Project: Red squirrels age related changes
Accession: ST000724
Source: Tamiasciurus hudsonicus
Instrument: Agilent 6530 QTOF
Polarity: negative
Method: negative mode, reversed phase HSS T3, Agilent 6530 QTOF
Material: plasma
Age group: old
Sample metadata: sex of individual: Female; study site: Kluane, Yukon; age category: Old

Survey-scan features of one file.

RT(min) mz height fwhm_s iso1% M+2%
18.51 345.194 1.8e3 11 - -
18.51 281.864 1.3e3 34 - -
18.52 279.867 1.8e3 61 - -
18.52 327.216 1.7e3 10 - -
18.53 333.193 5.4e3 5 20 -
18.53 213.149 2.8e3 5 16 -
18.53 233.862 2.2e3 61 - -
18.54 319.962 1.5e3 5 - -
18.54 481.164 1.5e3 6 - -
18.55 550.224 1.6e3 4 - -
18.55 259.816 1.4e3 31 - -
18.56 201.889 2.5e3 16 - -
18.56 373.201 2.1e3 6 28 -
18.56 317.965 1.7e3 5 - -
18.56 203.885 1.5e3 104 - -
18.56 164.836 1.3e3 18 - -
18.57 650.259 3.7e3 10 - -
18.57 225.149 2.3e3 4 - -
18.57 640.230 1.9e3 11 38 43
18.57 221.843 1.5e3 52 - -
18.58 572.243 6.8e3 10 29 42
18.58 644.242 2.5e3 10 61 -
18.58 197.808 1.8e3 12 - -
18.58 300.199 1.6e3 5 - -
18.58 614.209 1.3e3 9 43 -
18.59 459.203 3.8e3 5 30 -
18.59 584.274 3.2e3 11 - -
18.59 449.175 2.1e3 4 33 35
18.62 594.305 5.4e3 5 - -
18.62 217.865 1.9e3 103 - -
18.63 215.869 2.7e3 161 - -
18.63 349.201 2.1e3 5 21 -
18.63 265.852 1.8e3 25 - -
18.63 187.874 1.5e3 70 - -
18.64 125.873 1.5e3 43 - -
18.65 267.847 1.4e3 18 - -
18.66 651.336 2.2e3 4 42 -
18.66 271.835 1.8e3 136 - -
18.66 235.858 1.3e3 118 - -
18.68 283.155 1.2e3 5 - -
18.69 239.166 1.3e3 5 - -
18.71 496.237 2.1e3 5 33 -
18.71 285.206 1.7e3 6 - -
18.71 289.120 1.3e3 10 - -
18.72 564.236 1.4e3 3 - -
18.76 531.309 2.1e3 5 - -
18.77 333.192 7.1e3 5 23 -
18.77 541.338 5.0e3 5 34 14
18.77 345.192 3.9e3 6 22 -
18.77 242.948 1.8e3 7 - -
18.79 673.308 4.9e3 9 35 -
18.80 269.175 1.4e3 5 - -
18.83 373.200 2.4e3 5 31 -
18.83 576.295 2.1e3 4 29 -
18.83 497.277 2.0e3 5 51 -
18.85 343.249 6.0e3 6 - -
18.85 327.218 3.4e3 8 21 -
18.86 411.232 2.3e3 5 28 -
18.86 429.248 1.7e3 6 30 -
18.87 620.320 1.8e3 6 45 27
18.87 134.864 1.6e3 110 - -
18.88 309.207 3.8e3 8 29 -
18.88 242.945 2.0e3 25 - -
18.89 349.202 2.0e3 6 29 -
18.94 635.342 1.5e3 6 - -
18.96 213.149 1.7e3 5 - -
18.96 247.131 1.6e3 5 - -
18.97 117.929 1.5e3 98 - -
18.97 265.853 1.4e3 26 - -
18.98 331.249 2.8e3 5 25 -
18.98 255.160 6.9e3 6 19 -
18.98 353.232 1.9e3 10 - -
18.99 211.170 3.8e3 5 16 -
18.99 329.233 1.4e3 20 - -
19.00 578.354 5.2e3 6 35 10
19.03 266.103 2.2e3 5 - -
19.03 247.083 1.9e3 21 - -
19.05 311.222 4.5e3 5 21 -
19.05 639.374 2.2e3 5 38 -
19.07 609.328 1.8e3 5 48 -
19.07 241.180 1.4e3 17 - -
19.08 609.335 2.0e3 6 43 -
19.10 292.098 1.6e3 3 - -
19.11 371.208 5.4e3 5 23 -
19.13 273.863 4.0e3 10 - -
19.13 279.866 1.7e3 44 - -
19.13 275.862 4.3e3 12 - -
19.13 401.208 1.6e3 6 - -
19.14 411.237 3.1e3 5 29 -
19.16 219.847 1.7e3 27 - -
19.16 289.123 1.2e3 22 - -
19.18 277.859 2.4e3 12 - -
19.21 387.286 3.4e3 5 31 -
19.21 335.222 1.6e3 5 - -
19.23 343.249 4.5e3 6 24 -
19.23 271.835 1.7e3 55 - -
19.24 289.123 1.3e3 11 - -
19.25 164.926 2.3e3 184 - -
19.25 209.834 1.6e3 65 - -
19.27 329.233 5.6e3 5 24 -
19.27 134.892 2.5e3 132 - -
19.29 239.068 3.0e3 5 19 -
19.29 439.195 1.7e3 4 - -
19.30 620.321 2.1e3 6 - -
19.30 313.238 1.3e3 10 - -
19.34 246.076 1.3e3 11 - -
19.34 245.067 1.2e3 4 - -
19.35 429.250 6.9e3 4 26 -
19.35 471.243 1.9e3 13 - -
19.35 421.225 1.8e3 5 - -
19.35 335.222 1.7e3 5 33 -
19.35 594.306 1.4e3 4 38 -
19.36 257.175 5.2e3 5 18 -
19.36 419.220 4.3e3 5 25 -
19.36 622.336 1.8e3 18 - -
19.38 131.945 1.4e3 67 - -
19.39 307.189 1.3e3 6 - -
19.41 416.302 7.4e3 5 23 -
19.42 401.208 2.6e3 11 24 -
19.42 265.852 1.6e3 22 - -
19.43 411.238 3.8e3 10 26 -
19.43 399.201 4.0e3 9 - -
19.44 241.180 2.5e3 5 24 -
19.48 421.226 2.1e3 4 - -
19.48 403.202 1.9e3 5 - -
19.48 620.320 1.3e3 8 - -
19.48 429.249 6.4e3 4 25 -
19.48 419.220 3.8e3 5 21 -
19.50 431.264 3.2e3 6 31 -
19.52 523.327 1.5e3 4 - -
19.53 134.864 1.7e3 15 - -
19.53 313.235 1.6e3 5 - -
19.56 375.207 1.3e3 9 29 -
19.57 556.325 3.2e3 5 29 -
19.60 297.207 2.8e3 5 24 -
19.60 246.075 1.6e3 32 - -
19.62 248.960 1.6e3 61 - -
19.62 301.200 1.2e3 7 - -
19.63 349.205 3.1e3 7 - -
19.65 580.324 5.2e3 6 28 8
19.66 570.291 1.9e3 6 - -
19.66 134.864 1.8e3 10 - -
19.66 415.198 1.3e3 6 32 43
19.68 568.283 2.8e3 5 32 -
19.68 646.297 1.7e3 5 33 -
19.68 596.321 2.5e3 7 37 12
19.69 995.658 1.5e3 4 52 49
19.72 379.211 2.1e3 5 24 -
19.72 365.232 1.5e3 7 - -
19.73 310.210 2.2e3 5 - -
19.73 620.322 1.5e3 6 38 -
19.73 315.251 1.2e3 8 - -
19.74 359.209 2.2e3 6 - -
19.74 490.258 2.1e3 5 31 -
19.76 248.963 1.3e3 6 - -
19.78 136.894 1.3e3 20 - -
19.78 523.328 4.8e3 5 33 -
19.78 513.299 2.0e3 4 - -
19.79 243.196 2.5e3 5 - -
19.81 287.223 1.6e3 5 - -
19.82 479.192 1.3e3 5 42 -
19.83 247.083 2.3e3 56 30 -
19.83 497.276 2.0e3 7 37 -
19.84 313.238 4.0e3 5 19 -
19.84 219.847 1.7e3 26 - -
19.84 267.849 1.2e3 66 - -
19.85 289.122 1.8e3 37 - -
19.86 233.154 5.9e3 4 17 -
19.86 568.281 3.3e3 6 34 37
19.87 307.153 1.9e3 4 - -
19.88 237.150 3.8e3 5 18 -
19.88 395.207 1.3e3 12 - -
19.89 646.298 1.9e3 7 35 15
19.89 371.206 1.6e3 6 - -
19.89 395.213 1.6e3 7 26 -
19.89 235.857 1.2e3 14 - -
19.89 375.205 4.1e3 11 - -
19.90 311.222 5.1e3 6 23 -
19.91 639.374 3.4e3 5 44 -
19.93 622.338 3.4e3 6 - -
19.93 280.622 1.4e3 7 - -
19.94 490.256 2.3e3 4 31 -
19.95 490.259 2.7e3 7 27 -
19.96 621.364 2.9e3 5 - -
19.97 183.139 2.9e3 4 - -
19.98 359.207 1.7e3 6 23 -
19.99 570.297 4.2e3 5 42 41
19.99 648.313 2.2e3 5 39 -
19.99 429.249 1.4e3 10 - -
19.99 345.170 1.4e3 5 - -
19.99 602.310 3.0e3 5 36 -
20.00 663.485 2.0e3 4 48 -
20.01 624.345 1.4e3 8 - -
20.02 415.196 1.5e3 5 - -
20.03 604.204 4.9e3 5 33 63
20.03 651.484 3.3e3 4 48 -
20.03 640.180 2.9e3 5 38 98
20.03 827.554 2.3e3 4 49 20
20.03 624.262 1.8e3 6 62 -
20.03 239.126 1.3e3 4 - -
20.03 652.484 1.3e3 5 - -
20.04 327.218 4.2e3 12 24 -
20.04 611.290 2.2e3 6 55 29
20.04 542.334 2.2e3 6 40 15
20.04 807.562 1.8e3 4 55 -
20.04 529.349 1.6e3 4 - -
20.04 614.234 1.6e3 6 51 51
20.04 586.292 1.8e3 7 - -
20.04 241.180 1.4e3 6 - -
20.04 153.869 1.2e3 23 - -
20.05 134.864 1.7e3 18 - -
20.07 495.260 5.1e3 5 34 -
20.07 492.272 3.2e3 5 36 14
20.09 508.268 1.6e3 7 40 -
20.09 136.892 1.5e3 31 - -
20.09 146.935 1.3e3 26 - -
20.12 237.150 3.0e3 5 20 -
20.12 568.283 1.8e3 6 - -
20.13 160.842 2.3e3 76 - -
20.14 377.200 4.0e3 3 24 -
20.14 347.194 2.3e3 5 - -
20.15 570.292 1.5e3 6 - -
20.15 267.848 1.3e3 5 - -
20.16 580.325 5.7e3 6 - -
20.17 162.839 2.1e3 69 - -
20.18 566.278 3.6e3 9 32 -
20.19 490.260 1.5e3 5 33 -
20.19 556.253 1.2e3 11 - -
20.19 420.016 1.9e3 5 17 40
20.20 325.164 4.8e3 5 18 -
20.20 303.182 2.1e3 5 - -
20.20 376.076 1.9e3 5 - -
20.20 418.021 1.7e3 5 - -
20.20 387.131 1.6e3 4 - -
20.20 386.106 1.4e3 4 - -
20.20 357.102 1.3e3 5 - -
20.23 345.184 4.2e3 5 28 -
20.23 391.284 2.6e3 5 31 -
20.23 367.168 1.6e3 5 - -
20.23 209.118 1.3e3 5 - -
20.23 501.290 1.3e3 13 - -
20.24 377.196 3.5e3 4 27 -
20.24 277.146 3.2e3 5 - -
20.24 233.154 1.3e3 5 - -
20.24 269.176 4.0e3 6 19 -
20.24 369.179 1.4e3 6 - -
20.25 379.212 2.3e3 5 25 -
20.25 225.186 1.8e3 6 - -
20.27 219.847 1.3e3 15 - -
20.28 373.202 2.3e3 6 32 -
20.28 271.835 2.0e3 33 - -
20.29 580.326 6.4e3 5 37 -
20.29 570.296 1.2e3 5 55 42
20.29 604.325 3.1e3 5 36 -
20.29 471.258 2.7e3 5 28 -
20.29 233.861 1.9e3 65 - -
20.29 297.207 1.8e3 5 - -
20.31 243.197 1.9e3 5 - -
20.32 267.196 2.0e3 8 - -
20.32 279.866 1.8e3 25 - -
20.32 125.873 1.3e3 58 - -
20.32 287.612 1.2e3 23 - -
20.33 379.243 2.5e3 5 - -
20.34 215.165 2.3e3 5 - -
20.34 215.869 1.9e3 65 - -
20.34 596.320 5.6e3 8 29 9
20.35 497.276 6.3e3 6 - -
20.36 283.191 3.1e3 5 - -
20.36 679.369 1.4e3 5 36 -
20.39 620.320 1.9e3 5 43 -
20.39 447.258 1.4e3 6 - -
20.39 373.196 1.3e3 3 - -
20.39 381.227 5.8e3 5 23 -
20.39 349.216 5.0e3 5 23 36
20.39 371.198 2.5e3 5 - -
20.39 397.222 2.1e3 5 - -
20.39 438.103 1.7e3 5 - -
20.39 449.214 1.5e3 5 - -
20.39 289.126 1.3e3 4 - -
20.40 413.221 5.5e3 8 30 -
20.40 402.128 1.3e3 4 - -
20.41 443.187 2.2e3 6 - -
20.42 180.973 2.8e3 470 - -
20.43 453.212 3.7e3 5 29 -
20.43 421.205 1.4e3 6 - -
20.44 271.191 3.0e3 5 19 -
20.44 481.280 1.7e3 8 31 -
20.44 582.342 1.5e3 6 36 -
20.45 257.132 4.1e3 5 18 43
20.45 246.075 1.3e3 60 37 -
20.45 307.189 1.3e3 3 - -
20.46 242.945 2.1e3 158 - -
20.49 239.165 4.8e3 5 16 -
20.51 379.249 1.6e3 3 - -
20.52 809.432 3.4e3 5 55 16
20.52 475.306 2.2e3 4 37 -
20.52 136.892 1.4e3 23 - -
20.53 466.211 1.3e3 3 27 -
20.54 465.211 6.2e3 5 23 6
20.54 455.182 2.2e3 5 35 46
20.54 433.198 2.2e3 3 25 40
20.54 533.199 1.4e3 5 37 -
20.54 612.320 2.1e3 5 - -
20.54 433.204 1.7e3 6 32 51
20.54 347.190 1.3e3 4 - -
20.56 311.222 5.2e3 5 20 -
20.56 405.229 2.7e3 6 33 -
20.58 134.864 1.5e3 6 - -
20.58 219.848 1.4e3 34 - -
20.59 255.823 2.0e3 49 - -
20.59 604.325 2.6e3 7 - -
20.60 667.405 2.6e3 5 56 17
20.60 241.181 1.9e3 5 20 -
20.60 407.277 1.5e3 4 - -
20.60 217.865 1.3e3 67 - -
20.61 651.375 3.8e3 5 45 18
20.61 367.248 1.2e3 8 - -
20.62 580.325 6.3e3 10 28 -
20.62 623.379 4.3e3 5 43 9
20.62 570.295 1.2e3 6 - -
20.64 243.197 1.8e3 4 - -
20.66 289.122 1.6e3 20 - -
20.69 335.223 2.0e3 5 - -
20.69 288.620 4.3e3 155 25 -
20.69 178.976 1.3e3 24 - -
20.73 379.249 1.6e3 7 - -
20.74 367.246 1.4e3 3 - -
20.74 235.858 1.4e3 66 - -
20.74 146.933 1.2e3 18 - -
20.75 110.976 1.8e3 217 - -
20.79 251.166 1.6e3 5 - -
20.79 582.340 2.3e3 7 36 -
20.79 255.197 1.6e3 5 20 -
20.79 207.175 1.2e3 4 - -
20.81 335.221 1.6e3 7 - -
20.81 279.617 1.4e3 8 - -
20.82 163.897 3.1e3 128 - -
20.82 580.325 2.7e3 10 - -
20.83 271.835 1.7e3 21 - -
20.84 257.212 1.5e3 5 - -
20.85 253.181 3.8e3 5 - -
20.85 134.865 1.6e3 6 - -
20.86 604.326 1.9e3 8 - -
20.87 606.340 1.6e3 6 - -
20.87 279.867 1.6e3 52 - -
20.89 315.254 5.0e3 4 27 -
20.89 419.183 1.8e3 4 - -
20.89 280.622 1.4e3 14 - -
20.90 365.233 5.6e3 6 22 -
20.90 429.212 3.7e3 5 21 -
20.93 146.934 1.4e3 13 - -
20.94 493.280 1.4e3 7 44 -
20.95 102.956 2.9e3 184 - -
20.95 457.208 1.2e3 8 - -
20.97 136.893 1.6e3 12 - -
20.97 481.274 1.3e3 6 49 -
20.97 582.342 1.3e3 6 - -
20.99 620.319 2.6e3 4 36 -
20.99 329.233 1.3e3 5 - -
21.00 357.262 1.6e3 5 - -
21.00 606.340 1.5e3 10 - -
21.01 291.196 2.1e3 6 24 -
21.01 425.203 1.2e3 2 - -
21.04 313.237 2.7e3 6 18 -
21.04 289.122 1.5e3 30 - -
21.05 604.326 2.2e3 6 - -
21.06 537.382 2.7e3 3 31 -
21.07 365.232 2.5e3 6 28 -
21.07 248.961 2.0e3 116 - -
21.07 355.213 1.6e3 5 - -
21.07 527.351 1.5e3 5 - -
21.08 580.328 1.3e3 4 41 -
21.09 602.312 2.9e3 4 35 -
21.09 243.197 1.2e3 3 - -
21.10 473.277 2.4e3 4 31 -
21.10 301.157 1.4e3 24 - -
21.11 413.254 4.0e3 6 26 -
21.11 377.260 2.0e3 6 - -
21.11 913.478 1.8e3 4 57 -
21.12 376.226 5.9e3 5 - -
21.13 335.226 3.1e3 4 - -
21.13 401.230 1.3e3 7 - -
21.14 415.269 5.1e3 4 28 -
21.14 431.265 2.7e3 5 - -
21.14 403.224 2.6e3 7 21 -
21.14 279.230 1.3e3 4 - -
21.14 405.242 3.4e3 4 23 41
21.16 421.239 1.6e3 6 - -
21.17 411.239 2.0e3 5 - -
21.17 467.228 1.3e3 4 - -
21.18 267.154 2.2e3 4 - -
21.18 337.235 1.4e3 10 - -
21.19 381.235 2.7e3 7 24 21
21.19 393.254 2.0e3 6 - -
21.19 295.226 1.3e3 5 - -
21.20 421.259 1.4e3 3 - -
21.21 610.304 1.7e3 4 48 19
21.21 451.304 1.4e3 5 39 -
21.22 375.218 1.9e3 5 - -
21.23 269.212 3.8e3 11 26 -
